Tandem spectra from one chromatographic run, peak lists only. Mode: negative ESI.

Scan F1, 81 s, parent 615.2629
{"mass_to_charge": [215.128, 531.301],
 "int": [126, 1000]}

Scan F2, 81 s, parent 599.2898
{"mass_to_charge": [96.959, 515.307, 531.301],
 "int": [48, 55, 1000]}

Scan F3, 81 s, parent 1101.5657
{"mass_to_charge": [96.960, 217.904, 217.931, 531.301],
 "int": [31, 37, 50, 1000]}

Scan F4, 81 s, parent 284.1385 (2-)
{"mass_to_charge": [79.956, 80.964, 95.951, 96.959, 213.069, 217.658, 235.101, 240.205, 284.138, 333.173],
 "int": [715, 26, 30, 158, 25, 31, 41, 28, 1000, 26]}

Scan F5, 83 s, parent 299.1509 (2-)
{"mass_to_charge": [57.034, 59.013, 73.029, 87.008, 97.065, 237.186, 253.181, 255.198, 281.176, 299.151],
 "int": [202, 169, 194, 1000, 177, 412, 317, 180, 374, 875]}

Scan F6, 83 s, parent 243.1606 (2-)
{"mass_to_charge": [57.034, 59.013, 87.008, 97.065, 110.024, 181.160, 182.163, 225.149, 226.153, 243.161],
 "int": [62, 89, 103, 48, 49, 572, 58, 258, 113, 1000]}

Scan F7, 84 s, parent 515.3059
{"mass_to_charge": [57.034, 87.008, 96.959, 166.169, 177.056, 240.829, 243.023, 515.306],
 "int": [8, 7, 81, 5, 5, 5, 5, 1000]}

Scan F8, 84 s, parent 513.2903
{"mass_to_charge": [59.013, 87.008, 87.044, 96.959, 97.065, 113.060, 121.029, 177.054, 213.151, 513.289],
 "int": [22, 31, 13, 74, 19, 18, 20, 14, 12, 1000]}

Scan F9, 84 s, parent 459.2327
{"mass_to_charge": [57.034, 59.013, 78.958, 87.008, 97.065, 113.060, 191.107, 217.032, 245.091, 459.231],
 "int": [44, 36, 37, 42, 31, 30, 465, 56, 260, 1000]}

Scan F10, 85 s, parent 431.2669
{"mass_to_charge": [57.034, 59.013, 87.008, 113.060, 134.035, 173.058, 188.119, 199.038, 231.075, 232.109],
 "int": [392, 261, 534, 267, 205, 514, 802, 786, 1000, 516]}

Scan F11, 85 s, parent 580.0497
{"mass_to_charge": [57.034, 60.914, 87.008, 95.017, 97.065, 367.035, 491.048, 559.036, 560.042, 580.050],
 "int": [12, 19, 14, 10, 15, 98, 19, 17, 16, 1000]}

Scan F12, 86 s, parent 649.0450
{"mass_to_charge": [57.034, 60.913, 191.973, 275.023, 301.708, 353.021, 386.020, 435.024, 629.035, 649.043],
 "int": [42, 33, 104, 45, 40, 46, 68, 236, 32, 1000]}

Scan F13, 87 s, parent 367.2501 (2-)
{"mass_to_charge": [57.034, 73.028, 87.008, 216.662, 216.688, 323.260, 327.003, 347.014, 349.240, 367.249],
 "int": [171, 148, 83, 120, 115, 558, 114, 206, 143, 1000]}

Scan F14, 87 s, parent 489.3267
{"mass_to_charge": [57.034, 79.956, 87.008, 96.959, 99.044, 113.060, 217.256, 235.100, 347.189, 489.333],
 "int": [38, 173, 40, 461, 31, 38, 89, 42, 33, 1000]}

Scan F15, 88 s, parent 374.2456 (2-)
{"mass_to_charge": [57.033, 59.013, 60.915, 63.962, 87.008, 124.278, 135.583, 201.217, 290.187, 374.246],
 "int": [9, 8, 16, 7, 9, 8, 7, 10, 13, 1000]}

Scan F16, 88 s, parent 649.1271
{"mass_to_charge": [57.033, 191.974, 213.014, 275.025, 353.023, 380.033, 385.012, 386.018, 435.022, 629.039],
 "int": [203, 741, 209, 271, 480, 215, 243, 447, 1000, 249]}

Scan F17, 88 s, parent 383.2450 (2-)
{"mass_to_charge": [57.034, 59.013, 73.029, 87.008, 217.233, 217.258, 321.243, 339.253, 339.293, 383.243],
 "int": [219, 231, 177, 310, 182, 169, 214, 209, 177, 1000]}

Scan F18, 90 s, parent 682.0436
{"mass_to_charge": [58.934, 59.013, 87.008, 143.011, 213.014, 229.011, 290.833, 453.034, 650.051, 682.043],
 "int": [45, 53, 55, 240, 395, 41, 47, 1000, 105, 518]}

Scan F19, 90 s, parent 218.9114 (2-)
{"mass_to_charge": [88.039, 133.065, 146.081, 170.987, 174.990, 175.037, 178.993, 190.990, 198.982, 199.000],
 "int": [320, 302, 173, 303, 1000, 301, 501, 364, 346, 479]}

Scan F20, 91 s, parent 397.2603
{"mass_to_charge": [57.034, 59.013, 73.029, 87.008, 96.959, 311.224, 335.260, 339.255, 353.269, 379.247],
 "int": [329, 292, 379, 772, 1000, 284, 645, 243, 584, 304]}

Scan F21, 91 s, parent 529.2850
{"mass_to_charge": [57.034, 59.013, 73.028, 87.008, 96.959, 133.065, 163.076, 177.056, 215.983, 529.281],
 "int": [43, 60, 25, 47, 120, 31, 68, 52, 209, 1000]}

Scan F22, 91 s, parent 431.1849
{"mass_to_charge": [57.034, 78.958, 87.008, 173.058, 188.120, 199.037, 231.075, 355.170, 411.007, 431.186],
 "int": [111, 222, 104, 449, 131, 666, 1000, 148, 172, 120]}

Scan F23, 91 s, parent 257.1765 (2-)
{"mass_to_charge": [59.013, 71.049, 87.008, 195.139, 195.175, 216.989, 218.127, 236.997, 239.166, 257.176],
 "int": [24, 27, 34, 24, 634, 35, 38, 29, 334, 1000]}

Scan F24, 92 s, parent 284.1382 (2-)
{"mass_to_charge": [79.956, 95.952, 96.959, 213.070, 217.926, 235.101, 240.206, 266.185, 284.138, 389.237],
 "int": [721, 29, 163, 27, 29, 50, 41, 39, 1000, 25]}

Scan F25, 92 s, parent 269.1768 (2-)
{"mass_to_charge": [57.034, 72.021, 73.029, 135.031, 216.068, 225.186, 228.989, 248.997, 251.165, 269.177],
 "int": [51, 61, 50, 71, 98, 72, 57, 51, 129, 1000]}

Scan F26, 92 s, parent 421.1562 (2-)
{"mass_to_charge": [57.033, 60.915, 80.964, 96.959, 97.065, 99.044, 282.383, 400.988, 421.156, 439.003],
 "int": [819, 1000, 920, 362, 474, 385, 361, 393, 591, 371]}

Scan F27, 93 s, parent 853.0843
{"mass_to_charge": [112.985, 163.974, 166.940, 213.200, 216.022, 504.834, 748.367, 841.614, 853.087],
 "int": [207, 111, 98, 104, 1000, 120, 117, 113, 452]}

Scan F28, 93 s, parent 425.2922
{"mass_to_charge": [57.034, 87.008, 96.959, 216.005, 216.031, 363.290, 367.251, 381.302, 407.282, 425.295],
 "int": [184, 194, 164, 194, 393, 148, 131, 138, 180, 1000]}

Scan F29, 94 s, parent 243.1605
{"mass_to_charge": [85.065, 87.007, 110.023, 139.112, 181.159, 197.952, 199.170, 222.999, 225.150, 243.160],
 "int": [27, 28, 21, 39, 588, 22, 22, 32, 196, 1000]}

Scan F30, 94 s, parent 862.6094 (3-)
{"mass_to_charge": [301.656, 702.213, 1886.865],
 "int": [1000, 809, 744]}

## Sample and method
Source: Danio rerio
Instrument: Thermo Q Exactive HF-X Orbitrap
Preparation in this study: Whole zebrafish (4 weeks) homogenized in MTBE/methanol/water; upper phase dried, reconstituted in IPA. Reversed-phase C18 UPLC, Q Exactive, positive/negative switching, data-dependent MS/MS; LipidSearch.
Run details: genotype: wild type; time: 4 weeks; material: muscle; method: reversed phase C18, positive/negative switching, lipidomics; chromatography: Reversed phase; ACQUITY UPLC BEH C18 (100 x 2.1mm,1.7um)
Project: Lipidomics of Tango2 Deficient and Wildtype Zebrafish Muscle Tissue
